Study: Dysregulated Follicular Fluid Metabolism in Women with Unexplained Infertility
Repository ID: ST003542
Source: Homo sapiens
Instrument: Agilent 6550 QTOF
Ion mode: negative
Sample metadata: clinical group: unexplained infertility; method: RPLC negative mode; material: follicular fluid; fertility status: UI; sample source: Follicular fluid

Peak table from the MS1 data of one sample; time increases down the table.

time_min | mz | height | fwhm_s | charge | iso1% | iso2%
5.53 | 158.8922 | 9.6e2 | 140 | - | - | -
5.53 | 270.9794 | 7.8e2 | 12 | - | - | -
5.53 | 173.8382 | 7.2e2 | 40 | - | - | -
5.53 | 168.9885 | 5.4e2 | 26 | - | - | -
5.53 | 185.0022 | 5.2e2 | 10 | - | - | -
5.53 | 353.1236 | 5.2e2 | 32 | - | - | -
5.54 | 396.9959 | 1.5e3 | 43 | - | - | -
5.54 | 350.9974 | 1.3e3 | 20 | - | - | -
5.54 | 284.9943 | 1.3e3 | 23 | - | - | -
5.54 | 328.9906 | 1.3e3 | 20 | - | - | -
5.54 | 282.9809 | 1.3e3 | 41 | - | - | -
5.54 | 384.9950 | 1.1e3 | 44 | - | - | -
5.54 | 194.0810 | 9.8e2 | 38 | - | - | -
5.54 | 260.9945 | 9.8e2 | 13 | - | - | -
5.54 | 252.9885 | 9.6e2 | 30 | - | - | -
5.54 | 493.0035 | 8.9e2 | 36 | - | - | -
5.54 | 207.8327 | 7.1e2 | 24 | - | - | -
5.54 | 527.0136 | 6.4e2 | 7 | - | - | -
5.54 | 181.8363 | 4.9e2 | 11 | - | - | -
5.54 | 345.2262 | 4.3e2 | 14 | - | - | -
5.56 | 505.2355 | 2.1e3 | 16 | 1 | 32 | -
5.56 | 378.9963 | 1.5e3 | 36 | - | - | -
5.56 | 174.9207 | 1.1e3 | 150 | - | - | -
5.56 | 563.1943 | 5.1e2 | 15 | - | - | -
5.58 | 380.9959 | 1.5e3 | 18 | - | - | -
5.58 | 360.9963 | 1.1e3 | 12 | - | - | -
5.58 | 477.0085 | 9.2e2 | 13 | - | - | -
5.58 | 252.9418 | 5.6e2 | 21 | - | - | -
5.58 | 164.9937 | 5.6e2 | 12 | - | - | -
5.58 | 521.0039 | 5.5e2 | 16 | - | - | -
5.58 | 575.0105 | 4.4e2 | 15 | - | - | -
5.59 | 433.0065 | 1.5e3 | 11 | - | - | -
5.59 | 292.9841 | 1.4e3 | 41 | - | - | -
5.59 | 428.9983 | 1.3e3 | 10 | - | - | -
5.59 | 300.9918 | 1.2e3 | 69 | - | - | -
5.59 | 340.9943 | 1.2e3 | 58 | - | - | -
5.59 | 162.9992 | 1.2e3 | 58 | - | - | -
5.59 | 274.9915 | 9.4e2 | 21 | - | - | -
5.59 | 256.9833 | 8.6e2 | 59 | - | - | -
5.59 | 501.0151 | 7.7e2 | 8 | - | - | -
5.59 | 352.1291 | 7.0e2 | 48 | - | - | -
5.59 | 509.0133 | 6.9e2 | 10 | - | - | -
5.59 | 507.2463 | 6.5e2 | 16 | - | - | -
5.59 | 158.9886 | 6.0e2 | 21 | - | - | -
5.59 | 576.2745 | 5.4e2 | 9 | - | - | -
5.59 | 553.0151 | 4.7e2 | 12 | - | - | -
5.59 | 462.1725 | 3.2e2 | 10 | - | - | -
5.61 | 318.9871 | 1.5e3 | 7 | - | - | -
5.61 | 412.9945 | 1.1e3 | 6 | - | - | -
5.61 | 439.0065 | 1.1e3 | 16 | - | - | -
5.61 | 312.9987 | 1.0e3 | 38 | - | - | -
5.61 | 384.0849 | 9.3e2 | 8 | - | - | -
5.61 | 233.0024 | 6.9e2 | 10 | - | - | -
5.61 | 175.8388 | 6.1e2 | 35 | - | - | -
5.61 | 207.0049 | 5.7e2 | 78 | - | - | -
5.61 | 362.1494 | 4.0e2 | 8 | - | - | -
5.61 | 490.0393 | 3.4e2 | 5 | - | - | -
5.63 | 358.1529 | 3.4e3 | 11 | 1 | 16 | 71
5.63 | 330.1444 | 1.4e3 | 8 | - | - | -
5.63 | 345.1452 | 1.2e3 | 22 | - | - | -
5.63 | 481.0089 | 1.2e3 | 33 | - | - | -
5.63 | 294.9895 | 9.2e2 | 19 | - | - | -
5.63 | 250.9944 | 8.6e2 | 38 | - | - | -
5.63 | 366.1079 | 5.7e2 | 12 | - | - | -
5.63 | 331.1497 | 5.4e2 | 23 | - | - | -
5.63 | 270.9043 | 5.3e2 | 12 | - | - | -
5.64 | 178.0628 | 2.8e3 | 13 | - | - | -
5.64 | 380.1336 | 2.0e3 | 17 | - | - | -
5.64 | 136.0700 | 1.6e3 | 11 | - | - | -
5.64 | 268.9901 | 1.3e3 | 24 | - | - | -
5.64 | 445.0044 | 1.1e3 | 31 | - | - | -
5.64 | 180.0603 | 1.1e3 | 12 | - | - | -
5.64 | 244.9846 | 1.0e3 | 29 | - | - | -
5.64 | 312.9931 | 9.7e2 | 26 | - | - | -
5.64 | 513.0082 | 8.9e2 | 27 | - | - | -
5.64 | 244.9998 | 8.6e2 | 12 | - | - | -
5.64 | 517.0127 | 7.5e2 | 40 | - | - | -
5.64 | 206.9873 | 6.3e2 | 25 | - | - | -
5.64 | 432.0801 | 6.1e2 | 6 | - | - | -
5.64 | 154.9465 | 5.9e2 | 16 | - | - | -
5.64 | 365.1391 | 5.3e2 | 11 | - | - | -
5.64 | 126.9029 | 5.2e2 | 86 | - | - | -
5.64 | 209.0029 | 4.9e2 | 13 | - | - | -
5.68 | 324.9918 | 1.9e3 | 50 | - | - | -
5.68 | 471.0032 | 1.4e3 | 38 | - | - | -
5.68 | 469.0141 | 1.2e3 | 23 | - | - | -
5.68 | 432.9967 | 1.2e3 | 18 | - | - | -
5.68 | 320.9900 | 1.2e3 | 50 | - | - | -
5.68 | 497.0102 | 1.1e3 | 29 | - | - | -
5.68 | 690.3433 | 7.2e2 | 10 | - | - | -
5.68 | 479.2246 | 5.7e2 | 26 | - | - | -
5.68 | 567.0180 | 4.0e2 | 13 | - | - | -
5.72 | 349.1095 | 3.5e3 | 40 | 1 | 24 | -
5.72 | 351.1244 | 3.0e3 | 45 | - | - | -
5.72 | 330.9854 | 2.0e3 | 37 | - | - | -
5.72 | 396.9879 | 1.4e3 | 18 | - | - | -
5.72 | 383.0011 | 1.3e3 | 25 | - | - | -
5.72 | 414.9990 | 1.3e3 | 20 | - | - | -
5.72 | 459.0031 | 1.1e3 | 21 | - | - | -
5.72 | 619.3337 | 1.0e3 | 9 | - | - | -
5.72 | 329.1530 | 9.2e2 | 29 | - | - | -
5.72 | 136.8629 | 8.7e2 | 39 | - | - | -
5.72 | 142.9478 | 8.6e2 | 85 | - | - | -
5.72 | 200.9939 | 7.5e2 | 14 | - | - | -
5.75 | 431.1455 | 1.4e3 | 31 | - | - | -
5.75 | 348.1933 | 1.4e3 | 15 | - | - | -
5.75 | 437.0017 | 1.2e3 | 15 | - | - | -
5.75 | 272.9924 | 1.2e3 | 29 | - | - | -
5.75 | 487.0089 | 1.2e3 | 38 | - | - | -
5.75 | 384.9910 | 1.1e3 | 20 | - | - | -
5.75 | 443.0078 | 1.0e3 | 18 | - | - | -
5.75 | 506.9993 | 9.4e2 | 29 | - | - | -
5.75 | 386.1652 | 9.3e2 | 11 | - | - | -
5.75 | 190.9957 | 7.5e2 | 35 | - | - | -
5.75 | 433.1444 | 5.9e2 | 15 | - | - | -
5.75 | 271.0157 | 4.6e2 | 15 | - | - | -
5.75 | 579.0056 | 4.2e2 | 16 | - | - | -
5.79 | 381.1814 | 2.2e3 | 40 | - | - | -
5.79 | 379.1195 | 2.0e3 | 30 | - | - | -
5.79 | 318.9917 | 1.6e3 | 24 | - | - | -
5.79 | 169.1216 | 1.5e3 | 19 | - | - | -
5.79 | 246.9977 | 1.4e3 | 55 | - | - | -
5.79 | 372.9991 | 1.3e3 | 37 | - | - | -
5.79 | 418.9937 | 1.1e3 | 20 | - | - | -
5.79 | 504.9995 | 1.1e3 | 29 | - | - | -
5.79 | 252.9896 | 9.8e2 | 23 | - | - | -
5.79 | 279.1577 | 9.4e2 | 44 | - | - | -
5.79 | 194.8936 | 7.2e2 | 22 | - | - | -
5.79 | 188.9979 | 6.8e2 | 23 | - | - | -
5.79 | 171.0186 | 6.0e2 | 14 | - | - | -
5.79 | 193.1564 | 5.9e2 | 19 | - | - | -
5.79 | 221.1529 | 5.1e2 | 19 | - | - | -
5.79 | 243.1605 | 5.0e2 | 17 | - | - | -
5.79 | 406.1531 | 4.9e2 | 9 | - | - | -
5.79 | 429.1972 | 4.8e2 | 13 | - | - | -
5.83 | 281.0599 | 1.5e3 | 66 | - | - | -
5.83 | 366.9991 | 1.4e3 | 21 | - | - | -
5.83 | 457.0023 | 1.4e3 | 31 | - | - | -
5.83 | 439.0016 | 1.1e3 | 16 | - | - | -
5.83 | 515.0131 | 9.1e2 | 36 | - | - | -
5.83 | 186.9997 | 8.6e2 | 26 | - | - | -
5.83 | 539.0053 | 8.4e2 | 26 | - | - | -
5.83 | 194.0787 | 7.7e2 | 17 | - | - | -
5.83 | 467.2636 | 6.8e2 | 30 | - | - | -
5.86 | 499.0054 | 1.3e3 | 30 | - | - | -
5.86 | 287.0098 | 8.9e2 | 22 | - | - | -
5.86 | 169.0108 | 4.8e2 | 15 | - | - | -
5.86 | 455.1277 | 4.7e2 | 39 | - | - | -
5.90 | 461.0791 | 1.5e3 | 85 | - | - | -
5.90 | 461.0018 | 1.2e3 | 21 | - | - | -
5.90 | 430.9949 | 1.1e3 | 15 | - | - | -
5.90 | 735.3239 | 1.1e3 | 30 | - | - | -
5.90 | 222.8495 | 7.8e2 | 39 | - | - | -
5.94 | 547.1990 | 1.3e3 | 21 | - | - | -
5.94 | 465.0095 | 1.1e3 | 33 | - | - | -
5.94 | 480.0586 | 6.2e2 | 23 | - | - | -
5.97 | 136.8901 | 2.9e3 | 223 | 1 | 13 | -
5.97 | 479.0428 | 2.1e3 | 46 | - | - | -
5.97 | 290.9884 | 1.6e3 | 32 | - | - | -
5.97 | 757.3044 | 9.7e2 | 32 | - | - | -
5.97 | 260.9914 | 9.2e2 | 24 | - | - | -
5.97 | 382.1404 | 9.2e2 | 37 | - | - | -
5.97 | 468.1975 | 8.6e2 | 23 | - | - | -
5.97 | 348.2252 | 8.6e2 | 14 | - | - | -
5.97 | 441.0915 | 7.1e2 | 51 | - | - | -
5.97 | 256.7661 | 6.5e2 | 24 | - | - | -
5.97 | 490.1788 | 6.2e2 | 10 | - | - | -
5.97 | 443.0902 | 5.6e2 | 19 | - | - | -
5.97 | 297.1216 | 5.3e2 | 19 | - | - | -
5.97 | 238.8933 | 3.6e2 | 26 | - | - | -
6.00 | 383.1809 | 1.1e3 | 21 | - | - | -
6.00 | 525.0128 | 9.1e2 | 35 | - | - | -
6.00 | 523.0053 | 8.6e2 | 10 | - | - | -
6.00 | 559.0179 | 8.0e2 | 30 | - | - | -
6.00 | 478.0594 | 7.1e2 | 34 | - | - | -
6.00 | 549.1973 | 7.0e2 | 12 | - | - | -
6.00 | 269.1303 | 5.0e2 | 17 | - | - | -
6.03 | 525.2176 | 2.3e3 | 23 | 1 | 30 | 55
6.03 | 253.1328 | 2.2e3 | 40 | - | - | -
6.03 | 207.8354 | 8.1e2 | 55 | - | - | -
6.03 | 736.3267 | 5.5e2 | 17 | - | - | -
6.03 | 600.9928 | 5.2e2 | 25 | - | - | -
6.03 | 125.8721 | 5.1e2 | 54 | - | - | -
6.07 | 388.1820 | 2.2e3 | 24 | 1 | 42 | 25
6.07 | 228.9922 | 1.8e3 | 13 | - | - | -
6.07 | 718.3748 | 1.7e3 | 17 | 1 | 33 | 51
6.07 | 463.0129 | 1.1e3 | 40 | - | - | -
6.07 | 330.2351 | 9.6e2 | 36 | - | - | -
6.07 | 294.9912 | 9.5e2 | 21 | - | - | -
6.07 | 306.2179 | 9.0e2 | 22 | - | - | -
6.07 | 560.2776 | 9.0e2 | 25 | - | - | -
6.07 | 256.9897 | 8.9e2 | 24 | - | - | -
6.07 | 220.8515 | 8.8e2 | 23 | - | - | -
6.07 | 358.1725 | 6.9e2 | 16 | - | - | -
6.07 | 435.1444 | 5.8e2 | 36 | - | - | -
6.07 | 682.3973 | 5.4e2 | 8 | - | - | -
6.07 | 758.3083 | 4.9e2 | 21 | - | - | -
6.07 | 422.2549 | 4.2e2 | 14 | - | - | -
6.10 | 386.1840 | 3.4e3 | 21 | - | - | -
6.10 | 408.1677 | 2.0e3 | 21 | - | - | -
6.10 | 190.8905 | 1.8e3 | 164 | - | - | -
6.10 | 136.0697 | 1.5e3 | 22 | - | - | -
6.10 | 439.0017 | 1.3e3 | 15 | - | - | -
6.10 | 310.9915 | 1.2e3 | 52 | - | - | -
6.10 | 176.8314 | 1.2e3 | 23 | - | - | -
6.10 | 256.9835 | 1.0e3 | 19 | - | - | -
6.10 | 740.3559 | 9.5e2 | 19 | - | - | -
6.10 | 409.1722 | 9.1e2 | 32 | - | - | -
6.10 | 549.2068 | 6.8e2 | 21 | - | - | -
6.10 | 110.9749 | 5.6e2 | 13 | - | - | -
6.10 | 178.9237 | 5.6e2 | 34 | - | - | -
6.10 | 463.1523 | 5.1e2 | 24 | - | - | -
6.10 | 593.0095 | 5.0e2 | 21 | - | - | -
6.14 | 368.9930 | 2.1e3 | 49 | - | - | -
6.14 | 298.9936 | 2.1e3 | 79 | - | - | -
6.14 | 336.9905 | 2.0e3 | 57 | - | - | -
6.14 | 432.9943 | 1.7e3 | 13 | - | - | -
6.14 | 489.0081 | 1.6e3 | 35 | - | - | -
6.14 | 387.1877 | 1.5e3 | 25 | - | - | -
6.14 | 248.9927 | 1.3e3 | 70 | - | - | -
6.14 | 180.0594 | 1.1e3 | 25 | - | - | -
6.14 | 432.2191 | 8.8e2 | 23 | - | - | -
6.14 | 821.5053 | 7.8e2 | 9 | - | - | -
6.14 | 464.0840 | 7.4e2 | 36 | - | - | -
6.14 | 439.1338 | 7.4e2 | 16 | - | - | -
6.14 | 230.8610 | 7.1e2 | 54 | - | - | -
6.14 | 168.9913 | 6.9e2 | 28 | - | - | -
6.14 | 208.9847 | 6.5e2 | 21 | - | - | -
6.18 | 491.2547 | 3.1e3 | 23 | 1 | 33 | -
6.18 | 819.4927 | 1.8e3 | 11 | - | - | -
6.18 | 487.0827 | 1.7e3 | 78 | 1 | 33 | -
6.18 | 300.9978 | 1.3e3 | 11 | - | - | -
6.18 | 246.9936 | 1.0e3 | 25 | - | - | -
6.18 | 492.2544 | 8.7e2 | 19 | - | - | -
6.18 | 565.0186 | 7.6e2 | 32 | - | - | -
6.18 | 555.0079 | 7.2e2 | 27 | - | - | -
6.18 | 212.8947 | 6.1e2 | 39 | - | - | -
6.21 | 329.2311 | 3.1e3 | 42 | - | - | -
6.21 | 461.0094 | 1.6e3 | 15 | - | - | -
6.21 | 525.0045 | 1.0e3 | 17 | - | - | -
6.21 | 327.2155 | 8.6e2 | 72 | - | - | -
6.21 | 618.2844 | 7.8e2 | 21 | - | - | -
6.21 | 601.0017 | 5.6e2 | 19 | - | - | -
6.25 | 374.9899 | 2.1e3 | 50 | - | - | -
6.25 | 330.9917 | 1.9e3 | 30 | - | - | -
6.25 | 176.8852 | 5.5e2 | 31 | - | - | -
6.28 | 562.2931 | 2.0e3 | 23 | 1 | 38 | -
6.28 | 429.0028 | 1.7e3 | 53 | - | - | -
6.28 | 231.0044 | 1.1e3 | 22 | - | - | -
6.28 | 234.9966 | 8.3e2 | 36 | - | - | -
6.28 | 178.8817 | 8.3e2 | 38 | - | - | -
6.28 | 141.8679 | 7.4e2 | 17 | - | - | -
6.28 | 212.9954 | 7.4e2 | 17 | - | - | -
6.28 | 403.1647 | 6.6e2 | 21 | - | - | -
6.28 | 432.0103 | 5.2e2 | 22 | - | - | -
6.32 | 487.0144 | 2.1e3 | 41 | - | - | -
6.32 | 328.9863 | 1.9e3 | 45 | - | - | -
6.32 | 450.9994 | 1.7e3 | 29 | - | - | -
6.32 | 226.8668 | 1.7e3 | 133 | - | - | -
6.32 | 332.9918 | 1.6e3 | 66 | - | - | -
6.32 | 485.0099 | 1.5e3 | 15 | - | - | -
6.32 | 306.9953 | 1.5e3 | 21 | - | - | -
6.32 | 523.0135 | 1.1e3 | 15 | - | - | -
6.32 | 196.9840 | 7.3e2 | 97 | - | - | -
6.33 | 372.1739 | 2.9e3 | 52 | - | - | -
6.33 | 282.9831 | 1.6e3 | 33 | - | - | -
6.33 | 463.0853 | 1.5e3 | 25 | - | - | -
6.33 | 515.0107 | 1.3e3 | 14 | - | - | -
6.33 | 519.0100 | 1.3e3 | 21 | - | - | -
6.33 | 288.9941 | 1.2e3 | 17 | - | - | -
6.33 | 453.1313 | 1.1e3 | 60 | - | - | -
6.33 | 236.9900 | 1.0e3 | 46 | - | - | -
6.33 | 210.8974 | 9.5e2 | 90 | - | - | -
6.33 | 178.9238 | 7.7e2 | 47 | - | - | -
6.33 | 575.0122 | 7.7e2 | 25 | - | - | -
6.33 | 567.0081 | 7.5e2 | 26 | - | - | -
6.33 | 759.3182 | 7.4e2 | 38 | - | - | -
6.33 | 262.7824 | 5.5e2 | 22 | - | - | -
6.33 | 417.2131 | 5.4e2 | 30 | - | - | -
6.35 | 446.9981 | 1.4e3 | 15 | - | - | -
6.35 | 278.9866 | 1.4e3 | 9 | - | - | -
6.35 | 290.9901 | 1.4e3 | 17 | - | - | -
6.35 | 559.0173 | 1.0e3 | 17 | - | - | -
6.35 | 737.3359 | 8.0e2 | 35 | - | - | -
6.35 | 207.0043 | 6.4e2 | 21 | - | - | -
6.35 | 220.8469 | 6.4e2 | 13 | - | - | -
6.35 | 206.9867 | 6.4e2 | 26 | - | - | -
6.35 | 361.2331 | 6.1e2 | 27 | - | - | -
6.35 | 469.1594 | 5.7e2 | 27 | - | - | -
6.35 | 168.9472 | 4.1e2 | 19 | - | - | -
6.37 | 620.2966 | 1.8e3 | 24 | - | - | -
6.37 | 438.9974 | 1.6e3 | 25 | - | - | -
6.37 | 463.0117 | 1.4e3 | 20 | - | - | -
6.37 | 434.2342 | 1.1e3 | 19 | - | - | -
6.37 | 459.1399 | 9.0e2 | 30 | - | - | -
6.37 | 483.1586 | 8.3e2 | 40 | - | - | -
6.37 | 169.0108 | 7.2e2 | 32 | - | - | -
6.37 | 469.1505 | 5.5e2 | 17 | - | - | -
6.38 | 376.9934 | 1.9e3 | 79 | - | - | -
6.38 | 312.9989 | 1.4e3 | 32 | - | - | -
6.38 | 481.0614 | 1.4e3 | 25 | - | - | -
6.38 | 391.2417 | 1.1e3 | 13 | - | - | -
6.38 | 262.9907 | 9.6e2 | 18 | - | - | -
6.38 | 165.8363 | 9.4e2 | 91 | - | - | -
6.38 | 266.1018 | 8.7e2 | 66 | - | - | -
6.38 | 164.9952 | 8.3e2 | 56 | - | - | -
6.38 | 136.8626 | 8.0e2 | 33 | - | - | -
6.38 | 443.0970 | 5.7e2 | 25 | - | - | -
6.38 | 327.1604 | 5.3e2 | 16 | - | - | -
6.42 | 192.8902 | 1.8e3 | 138 | - | - | -
6.42 | 513.0135 | 1.6e3 | 44 | - | - | -
6.42 | 326.9908 | 1.5e3 | 71 | - | - | -
6.42 | 330.9228 | 1.0e3 | 32 | - | - | -
6.42 | 262.9967 | 9.7e2 | 14 | - | - | -
6.42 | 239.1632 | 8.4e2 | 33 | - | - | -
6.42 | 162.9967 | 8.0e2 | 19 | - | - | -
6.42 | 603.0029 | 7.4e2 | 18 | - | - | -
6.42 | 353.2293 | 7.0e2 | 16 | - | - | -
6.42 | 197.1530 | 6.5e2 | 28 | - | - | -
6.42 | 200.9233 | 5.5e2 | 15 | - | - | -
6.48 | 511.0115 | 1.3e3 | 17 | - | - | -
6.48 | 270.9798 | 1.2e3 | 15 | - | - | -
6.48 | 549.0154 | 1.1e3 | 27 | - | - | -
6.48 | 210.9980 | 9.7e2 | 13 | - | - | -
6.48 | 438.1398 | 9.5e2 | 58 | - | - | -
6.48 | 515.0499 | 9.5e2 | 15 | - | - | -
6.48 | 245.0008 | 9.1e2 | 17 | - | - | -
6.48 | 196.9995 | 8.8e2 | 30 | - | - | -
6.48 | 621.2990 | 8.7e2 | 21 | - | - | -
6.48 | 501.2784 | 7.9e2 | 31 | - | - | -
6.48 | 361.2375 | 7.8e2 | 24 | - | - | -
6.48 | 501.2259 | 6.9e2 | 15 | - | - | -
6.53 | 449.1712 | 2.3e3 | 29 | 1 | 28 | -
6.53 | 370.9945 | 1.9e3 | 87 | - | - | -
6.53 | 443.0038 | 1.5e3 | 54 | - | - | -
6.53 | 300.9914 | 1.4e3 | 30 | - | - | -
6.53 | 326.9859 | 1.3e3 | 16 | - | - | -
6.53 | 523.2060 | 1.3e3 | 29 | - | - | -
6.53 | 253.1347 | 1.1e3 | 30 | - | - | -
6.53 | 291.0056 | 1.0e3 | 14 | - | - | -
6.53 | 426.2150 | 8.8e2 | 18 | - | - | -
6.53 | 258.9203 | 6.9e2 | 61 | - | - | -
6.53 | 431.2265 | 6.6e2 | 23 | - | - | -
6.53 | 434.0088 | 6.1e2 | 15 | - | - | -
6.53 | 495.2545 | 5.5e2 | 20 | - | - | -
6.53 | 157.9087 | 5.5e2 | 13 | - | - | -
6.56 | 311.1849 | 1.8e3 | 33 | - | - | -
6.56 | 479.0677 | 1.7e3 | 27 | 1 | 30 | 78
6.56 | 318.9908 | 1.6e3 | 33 | - | - | -
6.56 | 306.9902 | 1.4e3 | 20 | - | - | -
6.56 | 439.1312 | 1.1e3 | 30 | - | - | -
6.56 | 597.0075 | 1.0e3 | 26 | - | - | -
6.56 | 611.0179 | 8.2e2 | 44 | - | - | -
6.56 | 605.0097 | 7.5e2 | 21 | - | - | -
6.58 | 198.9533 | 1.9e3 | 79 | - | - | -
6.58 | 364.9948 | 1.6e3 | 22 | - | - | -
6.58 | 268.9924 | 1.5e3 | 23 | - | - | -
6.58 | 344.9876 | 1.4e3 | 15 | - | - | -
6.58 | 439.1354 | 1.3e3 | 27 | - | - | -
6.58 | 409.1658 | 8.5e2 | 30 | - | - | -
6.58 | 200.9968 | 8.4e2 | 39 | - | - | -
6.58 | 395.2031 | 7.0e2 | 15 | - | - | -
6.58 | 607.0113 | 6.8e2 | 19 | - | - | -
6.58 | 407.1380 | 5.9e2 | 29 | - | - | -
6.58 | 619.0098 | 5.8e2 | 31 | - | - | -
6.62 | 366.9892 | 1.6e3 | 27 | - | - | -
6.62 | 489.0047 | 1.6e3 | 20 | - | - | -
6.62 | 513.0055 | 1.3e3 | 20 | - | - | -
6.62 | 174.9989 | 7.0e2 | 41 | - | - | -
6.62 | 208.9318 | 6.1e2 | 18 | - | - | -
6.62 | 331.2466 | 5.2e2 | 25 | - | - | -
6.63 | 442.9963 | 1.5e3 | 9 | - | - | -
6.63 | 175.8384 | 9.4e2 | 21 | - | - | -
6.63 | 451.1699 | 8.2e2 | 36 | - | - | -
6.63 | 482.1658 | 7.2e2 | 48 | - | - | -
6.63 | 195.0033 | 6.8e2 | 12 | - | - | -
6.67 | 437.1357 | 3.2e3 | 52 | - | - | -
6.67 | 328.9899 | 1.6e3 | 24 | - | - | -
6.67 | 603.0119 | 9.5e2 | 13 | - | - | -
6.67 | 233.1530 | 9.4e2 | 88 | - | - | -
6.67 | 198.9985 | 9.0e2 | 85 | - | - | -
6.67 | 206.9993 | 8.3e2 | 8 | - | - | -
6.67 | 609.0104 | 7.3e2 | 16 | - | - | -
6.67 | 309.1737 | 5.5e2 | 8 | - | - | -
6.67 | 645.0267 | 5.3e2 | 18 | - | - | -
6.67 | 641.0277 | 4.2e2 | 8 | - | - | -
6.69 | 423.0016 | 2.0e3 | 94 | - | - | -
6.69 | 159.8441 | 1.9e3 | 72 | - | - | -
6.69 | 320.9933 | 1.4e3 | 44 | - | - | -
6.69 | 288.9953 | 1.1e3 | 13 | - | - | -
6.69 | 587.0187 | 8.2e2 | 14 | - | - | -
6.69 | 375.2469 | 6.0e2 | 27 | - | - | -
6.69 | 434.0034 | 5.0e2 | 13 | - | - | -
6.72 | 280.9902 | 1.8e3 | 25 | - | - | -
6.72 | 513.0135 | 1.7e3 | 11 | - | - | -
6.72 | 457.0019 | 1.6e3 | 11 | - | - | -
6.72 | 284.9961 | 1.4e3 | 27 | - | - | -
6.72 | 569.0109 | 1.2e3 | 34 | - | - | -
6.72 | 575.0061 | 1.2e3 | 12 | - | - | -
6.72 | 567.0170 | 1.2e3 | 28 | - | - | -
